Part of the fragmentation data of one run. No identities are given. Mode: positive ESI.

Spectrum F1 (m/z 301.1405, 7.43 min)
[105.0682,379] [123.0019,201] [149.1341,254]
[151.1698,240] [163.0546,230] [168.0538,202]
[171.0488,239] [180.9347,241] [189.1557,265]
[204.1769,312] [209.1070,470] [217.1264,268]
[219.0769,237] [222.9822,402] [241.0919,855]
[243.0522,541] [244.1266,866] [245.0266,668]
[255.0896,1544] [259.2588,664] [264.2832,219]
[266.2082,174] [282.3133,3586] [283.2327,5312]
[284.1165,679] [301.1432,9999]

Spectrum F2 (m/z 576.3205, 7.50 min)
[104.1068,1346] [128.9534,492] [273.1796,519]
[328.8398,307] [349.1653,464] [377.0918,3376]
[433.1537,9999] [459.2487,3254] [517.3475,581]
[518.3150,1289]

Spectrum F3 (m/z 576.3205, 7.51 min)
[349.2339,310] [433.1559,9999] [489.1885,418]
[491.1594,423] [517.3516,928] [518.3521,3737]
[558.4049,301] [559.4061,550]

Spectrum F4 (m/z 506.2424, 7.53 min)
[419.2830,787] [425.1696,404] [433.2367,417]
[446.3411,451] [447.3049,306] [448.1562,316]
[489.0958,9999]

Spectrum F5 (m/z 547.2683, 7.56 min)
[129.0722,821] [145.0800,547] [335.4141,1511]
[369.1808,452] [392.1290,413] [402.3674,411]
[443.2249,367] [465.3177,2331] [475.4801,695]
[485.0977,351] [487.3095,2571] [488.4257,918]
[489.1076,1504] [491.1912,9999] [503.4337,479]
[527.0289,577] [528.3794,1669] [529.6411,6762]
[530.4795,2499] [538.7738,2091]

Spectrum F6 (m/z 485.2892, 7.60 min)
[123.0441,301] [133.0387,9999] [139.0128,405]
[147.0271,918] [151.0861,301] [153.0710,307]
[169.0572,1647] [187.0594,622] [243.1581,312]
[279.1011,333] [285.1457,366] [303.2412,390]
[315.1121,315] [333.1370,1501] [335.2470,800]
[351.1708,3894] [467.2936,467]

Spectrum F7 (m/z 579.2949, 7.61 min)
[100.1330,517] [104.1067,3518] [128.9540,1099]
[131.0076,600] [131.0164,586] [155.8506,607]
[164.9196,1313] [175.8987,643] [195.0423,882]
[203.0791,605] [203.1254,707] [213.0517,6044]
[259.0130,9999] [298.2648,624] [324.7147,629]
[391.2614,731] [404.9208,635] [404.9562,563]
[409.1171,1150] [420.8082,624] [430.1446,564]
[437.2040,855] [460.2502,765] [465.1799,5585]
[498.8565,740]

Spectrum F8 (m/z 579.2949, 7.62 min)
[465.1202,9999] [497.2222,456] [519.2287,1361]
[520.6033,2333] [521.2643,4094] [522.4819,651]
[523.1997,9120] [561.3890,469]

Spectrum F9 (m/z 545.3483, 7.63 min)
[129.0286,760] [316.9595,829] [331.2353,349]
[353.1726,1237] [356.2040,456] [357.1304,613]
[359.3091,497] [385.2556,778] [405.3456,332]
[429.0627,792] [433.2556,341] [459.3079,475]
[460.0086,1340] [460.8806,1648] [463.1265,1905]
[464.0854,688] [465.6982,393] [483.1615,491]
[485.1799,4668] [486.2485,9999] [487.1446,2593]
[488.0150,840] [489.2450,4248] [500.8786,2297]
[502.0329,784] [515.5615,352] [527.1100,1592]
[528.1534,1573]

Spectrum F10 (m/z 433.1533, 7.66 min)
[159.0224,373] [215.0855,1135] [223.0932,831]
[244.9416,1154] [271.1444,838] [279.0378,3537]
[320.9846,2971] [335.0855,7304] [377.0066,9999]

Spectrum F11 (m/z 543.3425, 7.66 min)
[133.0462,322] [461.3686,1753] [482.9139,815]
[484.1966,370] [485.2633,1892] [487.2239,9999]
[499.7039,311] [504.9739,380] [525.0527,632]
[526.0534,1467] [535.2239,513]

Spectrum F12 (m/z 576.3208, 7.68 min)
[339.2764,743] [433.1277,2988] [436.1618,303]
[489.1044,478] [490.8858,701] [494.4954,566]
[495.2203,509] [502.6053,559] [513.8408,336]
[515.4408,528] [516.0782,680] [518.2739,9999]
[519.1944,1079] [520.3116,1517] [531.7701,528]
[533.0058,430] [534.9056,336] [541.2976,473]
[548.0698,391] [557.5042,456] [558.3767,1199]
[559.4115,2044]

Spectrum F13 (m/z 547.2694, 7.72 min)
[311.2714,695] [339.3030,616] [360.1805,397]
[365.1981,379] [423.7241,632] [463.1599,575]
[464.7344,868] [465.3413,441] [466.0670,582]
[486.1229,313] [487.1437,1815] [489.1912,1077]
[490.1332,1272] [491.3205,9999] [503.1358,415]
[511.0553,389] [515.4464,346] [528.7604,920]
[529.5933,2558] [530.4283,4118]

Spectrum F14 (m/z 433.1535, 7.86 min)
[141.1711,384] [210.9635,415] [215.2276,704]
[223.1468,936] [245.0231,789] [271.3068,649]
[274.9944,335] [279.1932,1452] [313.2404,500]
[320.9665,4082] [321.9083,360] [322.9510,1731]
[335.1667,4687] [351.1942,340] [370.3529,488]
[374.0974,339] [375.2365,976] [377.0804,9999]
[378.1951,943] [415.3947,1546] [416.3826,729]
[424.8473,2203]

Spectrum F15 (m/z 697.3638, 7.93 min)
[469.0963,1150] [525.1645,638] [566.9784,340]
[605.3214,328] [659.2864,9999] [660.2901,1943]

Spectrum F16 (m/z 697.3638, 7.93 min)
[573.3892,495] [637.3812,4973] [638.3711,2420]
[659.2867,9999] [660.3865,3806] [676.4468,557]
[679.5073,457] [688.5248,947]

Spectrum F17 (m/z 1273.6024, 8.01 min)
[525.1659,1291] [581.2383,4279] [637.3016,9999]

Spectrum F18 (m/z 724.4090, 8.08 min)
[299.9805,5352] [329.3194,4076] [383.1510,1749]
[387.2242,2612] [510.2423,2033] [584.9506,1854]
[616.7380,2860] [625.5636,4552] [626.5662,4094]
[637.2802,7812] [637.8941,2500] [638.7006,5099]
[639.9449,9634] [641.5005,1720] [642.1240,4610]
[643.1426,5053] [655.7333,3825] [659.4890,3411]
[664.8109,2301] [665.5639,3034] [666.5997,9999]
[675.6351,3349] [680.3849,2303] [690.6224,1989]
[694.2263,7095] [706.7499,7133] [707.5197,4784]
[715.9879,2332]

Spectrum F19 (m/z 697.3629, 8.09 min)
[252.2780,555] [371.2213,1168] [385.2431,624]
[433.2992,586] [440.6824,557] [443.8834,631]
[453.7936,1130] [559.4951,512] [577.5190,580]
[599.6122,2276] [606.5386,861] [609.4272,493]
[612.3057,941] [613.0259,498] [615.2473,3730]
[631.5264,461] [634.2388,836] [637.3575,9999]
[638.2776,5136] [639.4310,3108] [641.3723,495]
[653.2340,1564] [659.3324,7709] [660.4473,1445]
[665.5210,659] [679.6163,4021] [680.5723,1720]
[688.4588,853]

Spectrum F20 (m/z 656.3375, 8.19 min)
[269.2861,659] [339.8260,641] [357.4196,348]
[478.2885,478] [515.5458,383] [520.3392,356]
[541.2580,602] [543.2756,330] [544.2100,324]
[553.8782,471] [570.9109,904] [571.9572,1852]
[574.2490,889] [575.1482,1177] [583.3036,361]
[594.2639,477] [595.1997,377] [596.2978,341]
[597.4188,687] [598.1531,564] [598.9315,859]
[599.5714,356] [600.4153,2776] [601.1141,497]
[612.2486,622] [613.1063,615] [638.3353,1750]
[639.4543,9999]

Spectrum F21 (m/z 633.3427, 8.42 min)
[128.9536,9999] [142.0443,2514] [148.8967,2357]
[276.0732,2924] [378.3412,2740] [422.2087,2566]
[493.8223,3024] [525.1503,3266]

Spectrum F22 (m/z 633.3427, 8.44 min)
[283.0907,1154] [321.1216,1750] [371.0228,947]
[372.2809,968] [433.1678,4395] [459.5027,1373]
[489.2542,988] [517.3613,1251] [522.0785,953]
[530.4665,1037] [548.1829,3501] [549.0334,2664]
[550.4854,1233] [551.2400,3705] [561.3758,1820]
[573.3918,2670] [574.2550,1668] [575.1302,9999]
[576.1050,1412] [588.0091,1779] [588.8431,3308]
[589.8685,2024] [590.9962,1711] [598.4019,1228]
[603.1264,1237] [615.0049,3002] [615.9057,3160]
[616.7571,1212]

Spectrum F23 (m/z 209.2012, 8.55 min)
[99.1122,450] [100.1354,2014] [109.0123,386]
[110.1106,522] [124.1344,426] [135.1286,463]
[139.1376,5312] [148.9842,6264] [149.8995,423]
[151.0846,839] [163.2018,440] [166.0871,1072]
[167.0990,5424] [172.8876,478] [189.9271,363]
[191.1115,9999] [192.0026,589]

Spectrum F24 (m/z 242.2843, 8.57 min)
[113.1032,558] [127.0969,1530] [140.1077,1539]
[142.0989,1284] [167.1802,1371] [183.2245,859]
[184.1058,676] [198.2559,472] [214.2610,1417]
[224.1429,9999] [224.7530,761]

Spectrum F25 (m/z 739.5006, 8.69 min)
[170.0559,862] [213.1246,271] [214.1285,142]
[219.1743,3330] [303.1662,1341] [492.2088,103]
[493.2133,133] [521.3328,2995] [532.2766,203]
[533.2808,517] [548.2717,568] [549.2755,1213]
[682.3437,113] [683.3494,428] [721.4929,120]
[739.4948,9999]

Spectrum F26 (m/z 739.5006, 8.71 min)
[170.0269,428] [203.1624,303] [219.2442,3222]
[303.1505,2010] [521.3431,9999] [522.2910,1562]
[532.3685,399] [533.2916,821] [548.2974,1193]
[549.3860,2783] [550.3678,674] [682.5073,322]
[683.3951,1424] [684.5450,365] [721.4853,778]

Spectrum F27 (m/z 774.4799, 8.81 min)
[117.0905,1904] [133.0858,9999] [168.1280,571]
[177.1118,2239] [418.4691,627] [551.6718,567]
[566.2432,626] [647.4963,549] [667.3867,543]

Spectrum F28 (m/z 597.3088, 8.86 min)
[204.9079,449] [219.1433,433] [295.2335,390]
[387.1380,2413] [455.3033,5239] [469.3623,944]
[490.5318,810] [501.3785,514] [507.5269,2127]
[512.1619,1326] [512.9435,1317] [515.1762,4296]
[515.8940,467] [520.8575,994] [533.9534,452]
[534.9644,601] [537.1074,2300] [538.9700,3635]
[553.1859,1196] [557.1047,951] [562.1005,625]
[570.7348,765] [578.5205,1131] [579.3094,1760]
[579.9186,766] [585.3623,878] [591.1627,904]
[597.3096,9999]

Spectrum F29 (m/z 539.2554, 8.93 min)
[131.0537,465] [158.9961,4785] [175.0440,1717]
[230.9788,2910] [253.0364,1915] [457.3427,321]
[481.0640,604] [483.1314,9999]

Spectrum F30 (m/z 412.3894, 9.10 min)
[90.9393,828] [104.9128,704] [112.9425,730]
[116.0949,781] [128.9535,2779] [133.9820,1119]
[189.0145,2582] [213.2292,726] [236.0476,920]
[241.2506,705] [295.1943,5870] [296.1385,812]
[301.1405,9999] [311.2951,3020] [311.3701,773]
[313.2042,1883] [356.2297,1098] [371.2200,2371]

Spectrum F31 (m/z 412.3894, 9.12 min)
[133.9690,510] [171.0772,510] [191.0867,498]
[265.0053,559] [272.0948,492] [275.2148,568]
[280.0689,776] [295.2356,3948] [296.2206,704]
[301.0757,4976] [311.2496,3291] [313.1827,755]
[324.3597,796] [326.9705,1331] [331.0412,687]
[336.3282,694] [348.3050,581] [352.1604,889]
[353.0963,7713] [354.2573,5239] [355.3421,2688]
[356.2358,2184] [371.2710,9999] [376.2039,742]
[377.1314,846] [383.2333,625] [394.2372,3381]
[395.2782,4388]

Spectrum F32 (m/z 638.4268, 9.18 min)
[165.0311,1425] [241.0621,469] [297.1251,766]
[298.1281,533] [353.1874,5683] [354.1908,6677]
[525.2228,574] [526.1628,692] [526.2269,1989]
[581.2849,1194] [582.2164,1447] [582.2883,9999]

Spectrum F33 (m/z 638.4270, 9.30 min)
[165.0309,1387] [241.0617,605] [297.1253,660]
[298.1283,530] [353.1876,5245] [354.1909,6381]
[525.2182,713] [526.2230,1988] [581.2835,1296]
[582.1985,478] [582.2855,9999]

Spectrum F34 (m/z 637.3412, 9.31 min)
[165.0311,297] [241.0626,196] [297.1253,321]
[353.1877,3913] [525.1591,202] [525.2230,832]
[581.2014,516] [581.2838,5683] [637.3419,9999]

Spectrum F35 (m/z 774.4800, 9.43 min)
[270.0231,1975] [441.7943,1774] [471.0563,1806]
[589.5123,3078] [599.4801,2647] [625.4083,1776]
[636.3328,1622] [656.9697,1646] [688.9227,7632]
[689.9484,8053] [692.1598,9999] [693.0394,6681]
[693.6686,2137] [713.3923,4622] [714.3445,4906]
[715.4934,7254] [716.2711,3323] [718.3647,4593]
[730.2582,3566] [731.4978,5774] [732.3494,3583]
[739.5716,2039] [742.5264,1713] [744.8177,2676]
[749.1521,3929] [756.1573,5490] [757.3063,6048]
[764.7537,2050]

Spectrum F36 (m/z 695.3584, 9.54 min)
[128.9526,863] [145.1924,433] [154.8584,502]
[172.7918,489] [174.0059,475] [224.1882,488]
[303.2549,475] [418.0847,565] [460.2563,9999]
[461.2595,4531] [502.2650,700] [504.2824,2223]
[505.2818,991] [591.9799,587] [631.9708,569]

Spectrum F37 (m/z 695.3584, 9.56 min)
[295.2589,963] [306.9269,745] [366.1230,786]
[457.1462,843] [460.2104,9999] [461.3034,6938]
[502.2889,7246] [503.3214,2852] [504.2398,8463]
[505.2804,5038] [530.8860,843] [549.4448,758]
[597.5087,2763] [610.0280,4440] [610.9268,1232]
[613.3149,3933] [635.1644,2167] [636.0352,1292]
[637.2637,8847] [639.2484,1396] [651.3359,1010]
[652.9924,1541] [657.4883,729] [665.0635,1215]
[676.6078,1739] [677.3281,2271] [677.9974,958]
[678.6270,766]

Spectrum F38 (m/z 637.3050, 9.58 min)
[336.9774,2546] [363.2035,544] [393.0379,7566]
[413.0236,1059] [449.1794,869] [469.0835,2006]
[525.1471,2640] [581.2215,9999]

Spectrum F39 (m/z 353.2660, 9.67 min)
[109.0730,2123] [111.1055,1936] [113.1042,1198]
[128.9607,2520] [151.1754,2038] [165.1292,2100]
[193.1863,978] [204.7660,1511] [220.2720,1272]
[231.1971,1808] [241.1656,2091] [249.9233,1238]
[258.1269,1312] [261.2820,1682] [268.9587,3934]
[270.9619,5483] [271.9973,2513] [273.0400,2389]
[279.2799,5864] [290.9263,1273] [293.2142,6418]
[295.2426,6050] [297.1595,3869] [309.1467,6152]
[311.2424,2325] [327.0365,1037] [335.3760,9999]
[336.3293,5713]

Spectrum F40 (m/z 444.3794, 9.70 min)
[114.9814,512] [116.0265,386] [123.0052,403]
[128.9536,1116] [132.0064,1545] [147.8208,420]
[156.0067,591] [173.0330,9999] [174.0387,1011]
[211.8878,435] [299.8159,433] [302.2135,452]
[362.2885,401] [386.2409,637] [400.2460,486]
[437.0491,430]

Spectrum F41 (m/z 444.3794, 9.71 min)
[173.1159,8549] [174.0524,5029] [257.2965,3169]
[265.8401,1900] [301.2510,1692] [302.2744,3940]
[311.3500,2729] [314.1788,1401] [341.0302,1878]
[345.2776,1327] [359.0744,8080] [359.8354,3989]
[361.1257,1157] [362.1973,2812] [362.9610,4951]
[373.0011,1792] [384.2294,2215] [385.2837,2527]
[386.2203,9999] [387.0959,3444] [387.9681,2871]
[399.9648,2925] [401.2181,3091] [402.2401,1667]
[419.0348,1349] [426.3632,7948] [427.3040,8324]
[432.9412,1531]

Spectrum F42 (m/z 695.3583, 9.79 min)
[205.2311,1361] [267.2822,1410] [327.1808,1650]
[409.1761,1383] [418.2421,1221] [454.3752,1217]
[512.3809,1786] [555.2458,2363] [571.5051,1365]
[597.5945,4819] [610.1658,5291] [611.1331,4825]
[613.2067,9999] [614.1266,4732] [619.2640,2468]
[622.1500,1702] [634.4041,1643] [635.4368,3145]
[636.2144,1243] [637.2111,5453] [638.0438,1357]
[651.2325,1831] [653.3045,1479] [660.3332,1407]
[665.1274,2852] [676.1409,1258] [677.2369,1901]
[678.3409,4177]

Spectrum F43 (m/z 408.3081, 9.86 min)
[220.1183,1307] [221.0994,9999] [222.1426,2175]
[248.1899,1062] [249.2043,3308] [250.0985,9442]
[266.1131,8305] [294.1682,803] [295.1381,339]
[322.9594,554] [323.9470,377] [326.8727,559]
[334.3362,1037] [362.2491,6635] [364.1044,349]
[390.1559,838] [391.2803,557] [406.2310,2035]

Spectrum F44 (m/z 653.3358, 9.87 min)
[117.0098,318] [128.9533,865] [181.0256,1699]
[184.0733,626] [309.2790,621] [310.2807,651]
[353.1885,801] [355.1972,463] [369.1825,9999]
[409.0655,366] [447.1698,3420] [541.1561,1033]
[596.2949,343] [597.2200,2140] [621.3048,487]
[653.3437,2278]

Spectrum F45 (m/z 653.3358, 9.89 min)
[369.1428,9999] [447.1430,2252] [596.3086,313]
[597.2599,2717] [636.4386,586]

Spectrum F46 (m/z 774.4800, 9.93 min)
[514.3233,1130] [523.4789,1136] [525.3031,1159]
[553.0363,1135] [631.3384,1403] [647.2241,1623]
[656.9765,1623] [658.6096,1407] [660.2788,1700]
[671.1722,1807] [689.1016,8983] [690.0538,4697]
[692.1832,2585] [693.1268,5346] [698.8173,1427]
[714.0671,4684] [715.2260,5498] [716.3377,9999]
[717.2457,3659] [730.4509,2626] [731.0843,1615]
[735.4624,2228] [738.5313,1620] [743.6208,2011]
[748.8738,1293] [756.4797,3873] [757.6049,8170]
[765.5790,2348]

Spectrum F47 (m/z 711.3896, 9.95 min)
[369.2339,1237] [447.2380,370] [471.7093,504]
[625.9536,540] [627.1337,639] [628.6624,467]
[629.2695,1282] [651.4976,734] [653.3546,9999]
[654.3067,543] [659.8857,322] [667.3113,359]
[693.4476,470] [694.4723,472] [703.0352,415]

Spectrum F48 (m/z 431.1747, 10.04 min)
[161.0242,6420] [175.0918,328] [179.0430,1612]
[225.0200,3481] [243.0497,432] [255.1176,365]
[271.1735,558] [279.1868,709] [281.1926,314]
[311.3016,9999] [312.3752,2254] [319.0472,4262]
[320.9120,2099] [335.2054,2258] [342.9394,308]
[371.1934,727] [373.1691,365] [375.1421,8617]
[413.1744,989]

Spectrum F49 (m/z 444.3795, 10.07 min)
[126.0017,336] [128.9535,1837] [132.0068,1944]
[134.0026,347] [156.0067,1220] [158.0013,508]
[173.0330,9999] [174.0273,922] [174.0387,1212]
[175.0285,2881] [280.9032,532] [311.2916,629]
[355.2263,300] [386.2366,959]

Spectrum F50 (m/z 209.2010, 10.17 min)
[81.0981,304] [121.1007,353] [124.1601,390]
[135.1589,324] [139.1338,4296] [149.0248,8573]
[153.1665,868] [166.1850,1084] [167.1739,2492]
[174.1576,316] [181.2305,388] [191.1022,9999]
[191.9703,355]

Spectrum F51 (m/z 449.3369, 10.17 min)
[100.9423,902] [101.8664,746] [128.9534,8862]
[138.0002,3160] [162.0007,2151] [179.0267,8774]
[197.0372,988] [243.2433,763] [243.8916,873]
[294.3150,1553] [295.3187,9999] [391.2342,1930]

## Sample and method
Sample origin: Homo sapiens
Acquired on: LTQ Orbitrap Velos
Run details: method: positive ion mode lipidomics, LC-MS/MS; time: 24 h post infection; material: cultured cells (lipid extract); treatment: mock infection; strain: Huh7 cell line
Study: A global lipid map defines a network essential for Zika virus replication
